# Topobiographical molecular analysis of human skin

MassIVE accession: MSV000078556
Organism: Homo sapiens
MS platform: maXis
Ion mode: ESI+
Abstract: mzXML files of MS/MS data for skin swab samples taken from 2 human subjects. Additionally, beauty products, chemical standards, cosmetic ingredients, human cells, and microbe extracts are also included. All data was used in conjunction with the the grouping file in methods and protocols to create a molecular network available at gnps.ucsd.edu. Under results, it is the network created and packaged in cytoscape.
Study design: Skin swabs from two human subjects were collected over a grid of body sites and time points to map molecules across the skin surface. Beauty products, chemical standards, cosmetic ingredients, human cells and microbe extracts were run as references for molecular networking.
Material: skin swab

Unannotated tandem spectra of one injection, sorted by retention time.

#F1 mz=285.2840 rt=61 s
[97.103, 457]|[103.073, 999]|[115.073, 678]|[123.115, 796]|[135.119, 711]|[141.166, 423]|[157.120, 609]|[163.144, 423]|[173.154, 609]|[177.164, 593]|[197.095, 406]|[215.196, 711]|[243.224, 474]|[267.254, 423]

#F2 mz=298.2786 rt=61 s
[89.060, 81]|[95.086, 158]|[101.062, 93]|[103.075, 170]|[109.102, 193]|[123.116, 85]|[131.107, 93]|[177.093, 116]|[215.080, 93]|[239.236, 123]|[240.241, 85]|[257.247, 999]|[258.250, 204]|[275.257, 301]

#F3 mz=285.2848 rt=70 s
[103.074, 949]|[107.082, 390]|[117.090, 999]|[131.104, 470]|[135.115, 420]|[137.131, 450]|[139.110, 550]|[149.133, 440]|[159.138, 430]|[173.151, 380]|[187.167, 390]|[215.197, 550]|[229.214, 520]|[248.245, 470]

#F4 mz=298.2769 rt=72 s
[109.101, 115]|[123.118, 64]|[139.109, 70]|[171.060, 73]|[201.183, 89]|[220.107, 70]|[226.953, 73]|[236.097, 76]|[239.238, 191]|[254.992, 67]|[257.246, 999]|[258.251, 232]|[275.256, 258]|[276.255, 124]

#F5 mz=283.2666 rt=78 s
[97.099, 642]|[103.073, 785]|[115.071, 820]|[131.107, 696]|[153.124, 731]|[159.134, 678]|[175.177, 482]|[191.175, 500]|[195.166, 589]|[199.169, 428]|[201.187, 464]|[233.218, 428]|[247.239, 999]|[248.242, 446]

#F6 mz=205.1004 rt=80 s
[91.053, 58]|[115.053, 130]|[117.057, 93]|[118.064, 144]|[132.079, 41]|[142.063, 67]|[143.072, 96]|[144.080, 85]|[146.058, 253]|[147.064, 41]|[159.091, 62]|[170.057, 40]|[188.070, 999]|[189.074, 112]

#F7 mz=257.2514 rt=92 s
[95.088, 435]|[97.101, 484]|[99.080, 403]|[101.058, 725]|[103.074, 999]|[109.098, 887]|[117.088, 693]|[135.115, 919]|[149.133, 677]|[177.167, 419]|[187.169, 629]|[196.186, 564]|[201.182, 693]|[213.919, 629]

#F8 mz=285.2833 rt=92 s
[97.099, 478]|[103.072, 956]|[113.058, 782]|[117.089, 739]|[131.108, 500]|[137.130, 521]|[153.128, 500]|[159.138, 999]|[163.078, 478]|[173.155, 500]|[187.168, 999]|[222.070, 500]|[229.212, 760]|[243.227, 500]

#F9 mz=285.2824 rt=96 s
[103.075, 520]|[117.090, 551]|[121.101, 406]|[125.095, 999]|[145.121, 624]|[151.149, 406]|[153.127, 832]|[181.158, 479]|[191.174, 385]|[195.177, 385]|[201.179, 489]|[205.177, 520]|[215.195, 603]|[229.214, 708]

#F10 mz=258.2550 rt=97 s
[103.074, 999]|[109.101, 486]|[111.080, 538]|[111.120, 397]|[117.090, 474]|[132.100, 845]|[149.130, 563]|[164.085, 371]|[173.156, 486]|[188.068, 640]|[202.078, 486]|[215.212, 371]|[237.223, 371]|[244.122, 422]

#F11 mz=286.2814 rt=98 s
[103.074, 575]|[111.077, 520]|[113.132, 575]|[135.117, 999]|[159.136, 493]|[173.150, 629]|[187.166, 438]|[188.168, 547]|[196.173, 602]|[201.183, 657]|[215.198, 780]|[229.212, 493]|[247.240, 451]|[286.280, 808]

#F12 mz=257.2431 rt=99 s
[89.056, 80]|[97.065, 90]|[103.074, 200]|[115.075, 84]|[119.080, 87]|[121.102, 77]|[122.104, 84]|[131.105, 170]|[149.136, 80]|[153.133, 77]|[163.071, 120]|[187.163, 117]|[201.185, 157]|[257.246, 999]

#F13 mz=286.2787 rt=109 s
[103.073, 549]|[117.090, 323]|[125.093, 490]|[131.113, 412]|[135.115, 313]|[140.116, 235]|[167.146, 235]|[173.152, 656]|[201.181, 421]|[205.194, 343]|[236.207, 225]|[243.231, 402]|[268.263, 264]|[286.281, 999]

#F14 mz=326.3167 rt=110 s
[116.968, 97]|[123.119, 124]|[153.162, 93]|[205.176, 113]|[223.043, 89]|[243.229, 86]|[267.266, 295]|[268.277, 152]|[283.155, 86]|[285.278, 999]|[286.284, 264]|[295.680, 93]|[303.287, 167]|[304.285, 132]

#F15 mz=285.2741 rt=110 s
[103.074, 161]|[117.088, 119]|[131.110, 123]|[149.127, 161]|[153.127, 115]|[163.142, 111]|[177.165, 161]|[187.167, 261]|[195.175, 138]|[201.186, 161]|[215.198, 115]|[229.218, 115]|[265.255, 215]|[285.277, 999]

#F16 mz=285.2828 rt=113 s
[103.073, 999]|[111.115, 413]|[121.101, 812]|[125.094, 479]|[135.118, 493]|[139.111, 479]|[149.136, 453]|[159.139, 479]|[163.148, 812]|[173.149, 519]|[187.167, 519]|[201.188, 559]|[215.200, 786]|[247.234, 493]

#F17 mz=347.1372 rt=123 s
[114.983, 87]|[125.057, 140]|[139.040, 108]|[148.087, 91]|[153.051, 129]|[154.061, 126]|[164.037, 87]|[171.102, 94]|[185.081, 999]|[186.085, 196]|[227.108, 94]|[294.355, 84]|[320.213, 101]|[345.141, 115]

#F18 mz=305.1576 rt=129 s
[94.041, 49]|[122.036, 88]|[132.081, 60]|[137.058, 394]|[138.061, 60]|[139.066, 53]|[152.051, 45]|[188.070, 45]|[205.098, 72]|[264.198, 43]|[273.111, 56]|[285.278, 60]|[286.160, 34]|[305.156, 999]

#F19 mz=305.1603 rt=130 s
[94.039, 72]|[122.035, 131]|[137.059, 743]|[138.062, 144]|[179.069, 50]|[201.079, 47]|[205.097, 85]|[215.110, 45]|[225.086, 47]|[225.141, 49]|[248.037, 45]|[273.108, 77]|[285.275, 106]|[305.156, 999]

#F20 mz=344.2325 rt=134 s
[105.031, 72]|[110.036, 123]|[111.041, 66]|[125.058, 255]|[127.039, 70]|[133.086, 159]|[139.040, 249]|[153.054, 185]|[154.062, 167]|[163.076, 105]|[170.057, 115]|[185.079, 999]|[327.197, 239]|[328.207, 72]

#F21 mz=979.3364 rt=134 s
[120.082, 102]|[185.080, 157]|[191.030, 97]|[273.077, 80]|[318.096, 80]|[321.124, 89]|[342.091, 102]|[423.986, 119]|[472.130, 85]|[486.204, 85]|[496.190, 97]|[501.156, 999]|[502.162, 288]|[564.242, 93]

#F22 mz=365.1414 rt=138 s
[103.053, 418]|[119.055, 545]|[167.067, 999]|[197.064, 472]|[209.142, 399]|[222.094, 381]|[222.966, 418]|[229.057, 363]|[240.017, 399]|[268.064, 399]|[307.122, 381]|[333.134, 381]|[338.168, 381]|[342.194, 527]

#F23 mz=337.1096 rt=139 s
[121.082, 999]|[126.064, 999]|[143.081, 999]|[156.030, 869]|[240.067, 869]|[296.844, 869]|[319.170, 869]

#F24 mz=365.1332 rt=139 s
[120.080, 80]|[121.082, 64]|[126.954, 64]|[150.097, 70]|[167.070, 83]|[176.099, 67]|[208.114, 70]|[210.161, 70]|[238.096, 70]|[291.008, 70]|[352.394, 99]|[363.158, 96]|[363.216, 99]|[365.135, 999]

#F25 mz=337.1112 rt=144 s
[137.139, 749]|[156.077, 678]|[193.088, 678]|[193.121, 678]|[244.035, 856]|[249.158, 678]|[250.073, 892]|[283.159, 713]|[284.694, 999]|[311.170, 713]|[321.160, 785]

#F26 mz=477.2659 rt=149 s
[99.029, 599]|[128.085, 488]|[129.101, 577]|[135.049, 466]|[143.119, 844]|[145.050, 511]|[171.107, 999]|[251.096, 488]|[258.103, 488]|[356.148, 488]|[388.119, 577]|[457.285, 599]|[464.562, 622]|[470.926, 577]

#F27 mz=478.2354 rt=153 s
[115.034, 197]|[133.048, 503]|[137.059, 291]|[149.094, 228]|[161.062, 212]|[209.115, 291]|[245.112, 338]|[265.080, 236]|[281.076, 299]|[295.097, 236]|[297.111, 244]|[369.198, 212]|[469.244, 205]|[478.232, 999]

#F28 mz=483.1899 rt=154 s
[110.071, 481]|[137.056, 906]|[167.071, 555]|[185.116, 481]|[194.076, 592]|[227.111, 500]|[239.119, 518]|[247.101, 500]|[254.094, 444]|[269.136, 426]|[272.788, 444]|[285.109, 444]|[315.123, 999]|[332.133, 573]

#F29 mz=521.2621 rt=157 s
[139.078, 54]|[197.095, 47]|[205.048, 54]|[211.096, 77]|[221.058, 54]|[229.913, 56]|[245.105, 47]|[271.114, 88]|[337.104, 108]|[368.061, 56]|[464.202, 50]|[507.470, 50]|[519.247, 50]|[521.255, 999]

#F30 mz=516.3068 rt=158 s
[143.017, 71]|[153.034, 65]|[157.012, 76]|[178.052, 68]|[221.138, 71]|[271.117, 82]|[287.050, 65]|[349.195, 91]|[435.917, 76]|[499.274, 999]|[500.275, 194]|[501.279, 115]|[506.754, 79]|[512.566, 73]

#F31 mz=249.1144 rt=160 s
[115.052, 114]|[116.069, 92]|[128.059, 94]|[129.032, 67]|[141.067, 139]|[160.048, 92]|[163.048, 69]|[171.109, 67]|[184.073, 67]|[187.069, 83]|[188.076, 80]|[212.131, 72]|[231.103, 86]|[249.111, 999]

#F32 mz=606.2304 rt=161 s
[114.104, 446]|[121.082, 410]|[192.062, 393]|[207.106, 446]|[215.121, 428]|[265.142, 642]|[267.157, 642]|[302.156, 410]|[337.100, 517]|[349.106, 428]|[365.137, 999]|[366.147, 535]|[492.202, 482]|[551.923, 410]

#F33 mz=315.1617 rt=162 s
[105.035, 237]|[107.046, 137]|[115.057, 230]|[116.061, 140]|[120.082, 137]|[132.082, 117]|[145.064, 127]|[149.059, 401]|[188.069, 160]|[211.074, 411]|[225.090, 247]|[253.122, 180]|[270.123, 127]|[279.135, 999]

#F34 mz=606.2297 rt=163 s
[167.078, 378]|[171.088, 185]|[247.101, 185]|[250.111, 193]|[255.125, 201]|[267.117, 201]|[267.158, 294]|[281.089, 201]|[291.110, 193]|[319.200, 218]|[341.103, 260]|[345.191, 193]|[365.129, 302]|[606.224, 999]

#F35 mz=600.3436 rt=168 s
[167.072, 999]|[179.071, 421]|[188.068, 359]|[189.092, 359]|[194.827, 640]|[205.044, 531]|[237.122, 375]|[249.118, 500]|[283.152, 562]|[423.200, 515]|[529.919, 390]|[549.273, 406]|[587.327, 453]|[598.758, 375]

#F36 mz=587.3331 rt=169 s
[133.086, 186]|[155.067, 120]|[177.111, 292]|[195.121, 66]|[287.144, 75]|[305.156, 134]|[332.177, 94]|[337.101, 73]|[349.185, 85]|[375.193, 111]|[394.204, 75]|[481.256, 66]|[489.696, 68]|[587.325, 999]

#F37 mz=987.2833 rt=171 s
[123.114, 78]|[162.029, 81]|[181.047, 156]|[183.093, 89]|[204.092, 74]|[227.140, 85]|[321.067, 78]|[343.097, 103]|[489.139, 99]|[500.191, 92]|[505.132, 999]|[506.133, 248]|[507.127, 89]|[624.139, 85]

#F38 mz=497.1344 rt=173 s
[123.006, 61]|[138.026, 77]|[140.045, 93]|[167.075, 154]|[181.049, 999]|[181.105, 56]|[199.060, 240]|[225.135, 61]|[249.108, 58]|[325.091, 128]|[337.103, 124]|[343.100, 191]|[344.103, 63]|[347.108, 58]

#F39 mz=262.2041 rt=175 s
[109.101, 68]|[113.026, 66]|[155.062, 76]|[160.063, 107]|[169.120, 63]|[182.105, 999]|[191.145, 117]|[209.150, 236]|[214.122, 66]|[218.062, 63]|[227.161, 271]|[228.164, 104]|[235.061, 112]|[260.153, 188]

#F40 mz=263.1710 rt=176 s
[145.016, 49]|[154.076, 53]|[155.077, 31]|[163.029, 47]|[175.062, 53]|[182.106, 999]|[183.109, 47]|[193.076, 36]|[201.080, 44]|[219.087, 78]|[227.163, 202]|[228.165, 38]|[235.061, 65]|[251.079, 42]

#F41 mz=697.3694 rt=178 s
[201.121, 12]|[277.156, 13]|[288.143, 12]|[295.099, 14]|[439.118, 14]|[533.173, 12]|[543.821, 14]|[603.061, 13]|[655.848, 15]|[676.385, 14]|[693.404, 32]|[694.413, 25]|[695.412, 13]|[697.362, 999]

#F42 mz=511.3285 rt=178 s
[110.032, 38]|[130.066, 45]|[181.048, 112]|[183.054, 38]|[189.095, 51]|[219.126, 38]|[239.236, 38]|[267.155, 999]|[268.158, 172]|[269.164, 42]|[288.149, 47]|[343.099, 43]|[364.875, 45]|[470.252, 52]

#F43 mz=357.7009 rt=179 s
[105.031, 133]|[115.075, 107]|[163.075, 454]|[227.174, 111]|[241.132, 164]|[251.084, 114]|[256.111, 118]|[286.120, 282]|[338.193, 267]|[346.705, 252]|[349.182, 999]|[349.686, 187]|[350.194, 172]|[356.171, 107]

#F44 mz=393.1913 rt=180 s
[105.039, 72]|[149.023, 60]|[191.107, 75]|[206.091, 66]|[210.089, 69]|[216.023, 63]|[229.120, 60]|[249.108, 81]|[311.086, 60]|[325.191, 63]|[355.075, 60]|[373.166, 63]|[391.135, 69]|[393.187, 999]

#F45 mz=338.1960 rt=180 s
[133.086, 386]|[164.101, 186]|[175.099, 179]|[185.122, 241]|[188.099, 345]|[209.041, 200]|[226.097, 172]|[241.137, 331]|[254.146, 179]|[285.154, 255]|[307.169, 207]|[318.695, 193]|[329.187, 999]|[329.686, 627]

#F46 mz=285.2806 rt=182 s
[101.059, 73]|[103.075, 149]|[111.117, 73]|[115.075, 101]|[117.087, 71]|[119.082, 73]|[125.094, 104]|[131.106, 104]|[137.097, 68]|[145.119, 68]|[149.124, 78]|[247.237, 86]|[269.128, 89]|[285.280, 999]

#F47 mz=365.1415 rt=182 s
[111.041, 359]|[121.039, 375]|[122.060, 359]|[136.048, 640]|[153.088, 453]|[157.049, 375]|[178.083, 343]|[217.112, 375]|[218.128, 812]|[236.138, 999]|[278.067, 359]|[320.070, 343]|[362.751, 359]|[363.164, 562]

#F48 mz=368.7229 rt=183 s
[113.060, 186]|[133.082, 198]|[208.100, 222]|[209.153, 146]|[218.126, 190]|[219.128, 206]|[236.136, 461]|[263.149, 190]|[274.139, 154]|[296.142, 182]|[360.206, 999]|[360.705, 235]|[366.135, 198]|[367.206, 194]

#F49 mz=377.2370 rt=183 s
[133.084, 262]|[177.089, 210]|[193.089, 170]|[221.114, 369]|[241.134, 127]|[248.136, 328]|[285.156, 135]|[360.206, 536]|[360.707, 204]|[368.715, 576]|[369.216, 325]|[371.195, 999]|[371.692, 271]|[375.184, 187]

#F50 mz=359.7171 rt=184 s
[105.035, 94]|[133.085, 231]|[161.059, 87]|[163.076, 143]|[177.112, 72]|[188.102, 80]|[254.139, 77]|[340.206, 289]|[340.711, 131]|[341.215, 63]|[348.724, 78]|[351.199, 999]|[351.702, 290]|[352.203, 118]

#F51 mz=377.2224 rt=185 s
[97.101, 42]|[107.084, 70]|[125.094, 98]|[171.101, 999]|[172.104, 66]|[179.068, 55]|[189.111, 927]|[190.114, 107]|[195.102, 44]|[217.085, 44]|[248.137, 271]|[274.162, 46]|[360.209, 44]|[375.190, 44]

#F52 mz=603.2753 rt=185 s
[97.052, 92]|[129.100, 92]|[137.097, 92]|[156.047, 92]|[169.055, 92]|[181.049, 155]|[191.033, 131]|[209.047, 410]|[227.059, 653]|[228.060, 163]|[245.065, 422]|[246.072, 139]|[415.163, 999]|[416.166, 139]

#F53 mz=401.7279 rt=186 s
[99.045, 82]|[274.139, 54]|[371.197, 52]|[382.219, 249]|[382.717, 121]|[383.223, 94]|[390.730, 268]|[391.234, 180]|[391.736, 137]|[393.210, 999]|[393.710, 374]|[394.211, 171]|[399.241, 63]|[401.724, 206]

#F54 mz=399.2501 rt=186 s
[133.084, 82]|[177.110, 73]|[252.126, 57]|[296.151, 57]|[382.219, 231]|[382.720, 185]|[390.734, 567]|[391.191, 90]|[391.234, 197]|[391.742, 64]|[393.209, 999]|[393.713, 219]|[394.210, 65]|[399.244, 93]

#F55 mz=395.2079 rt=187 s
[112.043, 446]|[144.076, 446]|[165.083, 464]|[177.110, 625]|[186.084, 482]|[240.125, 500]|[252.127, 571]|[296.170, 464]|[303.142, 535]|[347.166, 660]|[349.188, 482]|[382.234, 482]|[392.206, 500]|[393.196, 999]

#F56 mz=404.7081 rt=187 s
[173.075, 141]|[230.102, 153]|[274.138, 184]|[302.090, 196]|[324.091, 159]|[343.110, 153]|[349.183, 172]|[391.182, 196]|[393.211, 760]|[393.713, 999]|[394.209, 337]|[401.724, 257]|[402.162, 184]|[402.222, 435]

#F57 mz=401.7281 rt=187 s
[89.060, 84]|[133.085, 104]|[177.111, 83]|[241.140, 84]|[296.150, 148]|[382.220, 239]|[382.718, 150]|[390.730, 225]|[391.234, 134]|[393.210, 999]|[393.707, 394]|[394.208, 186]|[399.246, 81]|[401.725, 341]

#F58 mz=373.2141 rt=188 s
[102.067, 294]|[133.085, 588]|[177.112, 975]|[188.100, 713]|[199.123, 681]|[211.167, 415]|[221.138, 612]|[232.125, 403]|[243.146, 266]|[254.146, 387]|[362.219, 999]|[362.722, 705]|[370.732, 286]|[373.213, 935]

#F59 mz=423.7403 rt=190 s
[133.083, 92]|[263.144, 72]|[274.140, 89]|[318.168, 66]|[404.229, 253]|[404.731, 123]|[412.747, 278]|[413.248, 147]|[413.751, 106]|[415.223, 999]|[415.722, 496]|[416.226, 125]|[421.752, 77]|[423.736, 346]

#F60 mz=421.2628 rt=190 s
[133.084, 73]|[230.110, 54]|[263.145, 61]|[285.157, 45]|[296.152, 67]|[360.201, 41]|[404.233, 237]|[404.732, 145]|[405.238, 50]|[412.745, 488]|[413.245, 146]|[413.750, 47]|[415.223, 999]|[415.727, 193]
